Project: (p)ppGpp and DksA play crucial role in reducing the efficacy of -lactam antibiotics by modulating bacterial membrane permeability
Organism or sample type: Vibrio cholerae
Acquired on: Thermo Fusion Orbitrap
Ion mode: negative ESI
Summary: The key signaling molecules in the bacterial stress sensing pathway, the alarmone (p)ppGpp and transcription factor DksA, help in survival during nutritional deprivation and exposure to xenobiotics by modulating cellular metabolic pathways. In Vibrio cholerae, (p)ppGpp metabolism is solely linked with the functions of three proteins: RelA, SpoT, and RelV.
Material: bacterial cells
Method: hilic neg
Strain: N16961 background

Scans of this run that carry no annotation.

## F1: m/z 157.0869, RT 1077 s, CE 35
59.014,1.000

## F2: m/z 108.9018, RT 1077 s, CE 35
54.827,0.852|62.434,0.875|63.566,0.792|63.863,0.917|67.375,1.000|81.330,0.867

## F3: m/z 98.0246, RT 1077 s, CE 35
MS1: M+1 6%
57.996,0.504|58.022,0.667|60.993,0.681|74.101,0.544|98.024,1.000

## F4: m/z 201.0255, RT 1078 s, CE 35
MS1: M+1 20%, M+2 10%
59.014,1.000|62.994,0.079|98.121,0.083|101.043,0.083

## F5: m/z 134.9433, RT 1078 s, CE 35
59.013,1.000|106.968,0.448

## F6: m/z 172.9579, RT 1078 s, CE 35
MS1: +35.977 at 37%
62.638,0.420|85.625,0.362|90.448,0.379|124.717,0.398|133.744,0.400|137.954,0.385|154.947,1.000|160.162,0.420

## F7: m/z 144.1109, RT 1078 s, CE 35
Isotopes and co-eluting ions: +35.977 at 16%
65.966,0.904|70.889,0.705|88.119,0.668|123.971,0.788|144.110,1.000

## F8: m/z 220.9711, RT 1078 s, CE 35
59.013,1.000|69.073,0.291|109.001,0.300|118.116,0.306|133.970,0.329|152.007,0.346|166.983,0.511|184.964,0.324|209.936,0.334

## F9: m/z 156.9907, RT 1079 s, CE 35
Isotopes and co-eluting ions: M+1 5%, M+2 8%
59.014,1.000

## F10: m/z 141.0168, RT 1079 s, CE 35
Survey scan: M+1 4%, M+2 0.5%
59.014,1.000

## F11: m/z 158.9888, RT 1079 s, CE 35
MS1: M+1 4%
59.014,1.000|61.018,0.051

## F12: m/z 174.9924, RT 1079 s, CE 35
59.014,1.000|132.018,0.192|141.051,0.191|153.996,0.200|164.079,0.260

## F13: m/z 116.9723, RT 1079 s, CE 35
59.013,1.000|73.029,0.369|75.008,0.337|99.925,0.318

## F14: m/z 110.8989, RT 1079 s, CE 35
69.944,0.978|72.603,1.000|83.933,0.918|98.809,0.925|102.672,0.839|103.542,0.862|105.339,0.865

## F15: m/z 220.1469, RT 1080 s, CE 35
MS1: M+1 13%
56.984,0.141|59.013,0.336|93.891,0.127|148.053,0.271|205.123,0.330|210.963,0.138|220.146,1.000

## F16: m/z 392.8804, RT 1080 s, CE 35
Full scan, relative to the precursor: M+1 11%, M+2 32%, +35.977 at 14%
51.919,0.316|59.013,1.000|99.013,0.332|111.020,0.327|156.990,0.308|316.043,0.329

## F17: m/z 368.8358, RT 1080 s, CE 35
97.028,0.513|130.936,0.548|132.946,1.000|149.998,0.802|227.184,0.538

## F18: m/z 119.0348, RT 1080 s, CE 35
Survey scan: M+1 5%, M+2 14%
59.014,1.000

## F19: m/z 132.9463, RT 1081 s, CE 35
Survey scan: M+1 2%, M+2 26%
59.013,1.000|60.063,0.129|71.013,0.146|128.994,0.122

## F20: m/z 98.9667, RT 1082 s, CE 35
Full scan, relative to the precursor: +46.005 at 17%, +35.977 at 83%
53.041,0.234|54.065,0.247|59.013,0.309|59.892,0.249|60.993,1.000|66.922,0.245|92.031,0.229|92.948,0.225

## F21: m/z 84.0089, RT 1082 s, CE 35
56.912,0.786|63.548,0.927|67.592,0.813|81.042,1.000

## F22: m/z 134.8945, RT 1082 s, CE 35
59.013,1.000|75.957,0.458|91.860,0.491|99.925,0.527|134.894,0.840

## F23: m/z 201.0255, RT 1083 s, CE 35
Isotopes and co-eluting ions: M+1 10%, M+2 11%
54.310,0.105|57.374,0.107|59.014,1.000|60.863,0.112|64.229,0.108|66.327,0.108|75.765,0.112|77.860,0.106|79.282,0.104|79.835,0.104|81.295,0.114|98.665,0.110|103.289,0.102|104.573,0.102|108.255,0.117|111.591,0.107|142.576,0.108|143.184,0.109|159.126,0.123

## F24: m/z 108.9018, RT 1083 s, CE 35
52.360,0.778|57.640,0.794|60.145,0.799|67.683,1.000|77.942,0.782|87.158,0.843|97.177,0.821

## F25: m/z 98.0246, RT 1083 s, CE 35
55.176,0.909|55.374,0.972|56.468,0.894|72.590,0.919|91.816,1.000

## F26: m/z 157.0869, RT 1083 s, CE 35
59.014,1.000

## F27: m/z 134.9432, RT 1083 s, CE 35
54.084,0.520|59.013,1.000|99.925,0.720|128.907,0.458

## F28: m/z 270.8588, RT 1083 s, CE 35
56.761,0.225|61.127,0.305|69.363,0.241|70.939,0.200|77.868,0.272|83.784,0.266|85.135,0.247|119.199,0.219|129.974,0.246|130.366,0.259|148.347,0.245|173.543,1.000|224.068,0.232

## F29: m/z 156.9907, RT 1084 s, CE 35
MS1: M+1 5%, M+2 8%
59.014,1.000

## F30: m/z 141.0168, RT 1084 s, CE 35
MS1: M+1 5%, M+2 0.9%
59.014,1.000

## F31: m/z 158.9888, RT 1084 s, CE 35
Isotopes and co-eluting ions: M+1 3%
59.014,1.000|60.017,0.025|61.018,0.036

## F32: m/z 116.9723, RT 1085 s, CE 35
51.057,0.358|59.013,1.000|73.029,0.632|99.925,0.512

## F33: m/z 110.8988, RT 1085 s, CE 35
51.577,0.704|61.063,0.723|71.261,0.905|75.956,1.000|86.497,0.914|96.515,0.936

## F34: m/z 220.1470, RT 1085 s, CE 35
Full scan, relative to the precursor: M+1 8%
59.013,0.282|66.021,0.114|166.984,0.140|167.814,0.127|170.015,0.117|205.123,0.329|207.199,0.129|209.792,0.143|220.147,1.000

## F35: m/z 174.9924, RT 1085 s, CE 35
58.258,0.294|59.013,1.000|60.668,0.203|67.557,0.217|68.667,0.214|98.487,0.178|110.743,0.186|119.163,0.200|150.608,0.186|152.055,0.224|155.265,0.193|161.033,0.186|168.639,0.209

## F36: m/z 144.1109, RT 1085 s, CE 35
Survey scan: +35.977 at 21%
55.400,0.434|60.017,0.416|61.988,1.000|64.634,0.395|69.699,0.364|75.630,0.379|90.699,0.387|93.514,0.485|95.906,0.414|96.413,0.446|96.651,0.422

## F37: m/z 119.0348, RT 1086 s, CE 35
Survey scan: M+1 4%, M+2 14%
59.014,1.000

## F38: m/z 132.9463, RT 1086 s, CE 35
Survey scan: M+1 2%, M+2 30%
59.014,1.000|110.011,0.193|115.003,0.177|132.950,0.131

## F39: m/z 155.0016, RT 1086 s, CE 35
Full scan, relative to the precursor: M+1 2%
59.014,1.000

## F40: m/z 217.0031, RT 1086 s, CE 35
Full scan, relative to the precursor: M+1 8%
59.014,1.000|100.418,0.057|101.251,0.056|112.412,0.058|142.666,0.059|149.048,0.060|174.992,0.235

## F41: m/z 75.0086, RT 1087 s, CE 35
51.213,0.232|51.355,0.256|51.958,0.230|75.008,1.000

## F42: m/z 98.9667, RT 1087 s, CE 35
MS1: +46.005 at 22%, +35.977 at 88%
51.996,0.252|59.013,0.434|60.993,1.000|76.887,0.281

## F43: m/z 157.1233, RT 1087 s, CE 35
59.014,1.000

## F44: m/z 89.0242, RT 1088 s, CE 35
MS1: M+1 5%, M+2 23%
52.688,0.581|70.477,0.656|83.570,0.524|89.024,1.000

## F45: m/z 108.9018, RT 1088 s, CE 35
68.829,1.000

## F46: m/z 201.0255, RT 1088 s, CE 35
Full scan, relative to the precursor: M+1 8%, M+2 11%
59.013,1.000|66.242,0.125|67.419,0.110|79.449,0.113|88.203,0.140|98.099,0.106|143.438,0.119|172.732,0.122|173.554,0.240|201.025,0.125

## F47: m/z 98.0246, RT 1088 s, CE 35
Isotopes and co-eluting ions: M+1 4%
54.529,0.613|66.182,0.675|66.436,0.905|69.009,0.652|69.812,0.650|98.024,1.000

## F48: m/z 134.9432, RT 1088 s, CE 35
59.013,1.000|83.016,0.293|130.125,0.267

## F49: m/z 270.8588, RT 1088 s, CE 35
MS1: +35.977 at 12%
50.227,0.292|57.118,0.300|57.903,0.336|60.333,0.305|63.146,0.300|63.658,0.287|65.105,0.277|71.244,0.299|93.305,0.340|95.931,0.299|98.234,0.352|101.753,0.285|111.170,0.316|137.459,0.298|139.156,0.309|147.362,0.288|173.543,1.000|203.658,0.302|245.328,0.328

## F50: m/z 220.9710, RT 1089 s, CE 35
59.013,1.000|62.060,0.276|63.067,0.349|65.048,0.259|66.882,0.258|166.983,0.338|205.123,0.443

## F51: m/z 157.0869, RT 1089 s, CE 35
59.014,1.000

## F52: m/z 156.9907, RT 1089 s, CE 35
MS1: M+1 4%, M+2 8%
59.014,1.000

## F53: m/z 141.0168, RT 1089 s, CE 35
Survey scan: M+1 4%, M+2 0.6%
59.014,1.000

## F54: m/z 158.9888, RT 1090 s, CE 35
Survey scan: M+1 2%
59.014,1.000|60.017,0.028|61.018,0.056

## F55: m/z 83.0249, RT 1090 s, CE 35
55.637,0.798|56.723,0.942|57.176,0.963|65.987,1.000|66.035,0.972|67.412,0.807|70.457,0.860|71.024,0.785

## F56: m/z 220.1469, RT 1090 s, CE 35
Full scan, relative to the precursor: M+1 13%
59.013,0.186|65.974,0.139|81.083,0.150|148.052,0.361|166.983,0.198|196.902,0.148|205.123,0.326|220.146,1.000

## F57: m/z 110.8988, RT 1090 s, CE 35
59.424,1.000|62.490,0.903|64.799,0.876|73.531,0.933|76.048,0.858|84.116,0.930|92.956,0.871

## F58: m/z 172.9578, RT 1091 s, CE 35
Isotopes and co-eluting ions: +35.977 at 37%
59.014,0.324|72.913,0.264|75.979,0.287|100.932,0.323|110.069,0.324|112.128,0.373|127.965,0.316|149.985,0.324|149.997,0.499|150.003,0.346|154.947,1.000

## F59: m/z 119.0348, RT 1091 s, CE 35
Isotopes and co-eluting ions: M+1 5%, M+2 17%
59.014,1.000

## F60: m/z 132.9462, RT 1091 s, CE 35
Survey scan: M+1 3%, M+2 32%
51.733,0.136|54.812,0.134|57.280,0.152|59.014,1.000|79.069,0.136|96.553,0.115|100.070,0.148|115.334,0.135
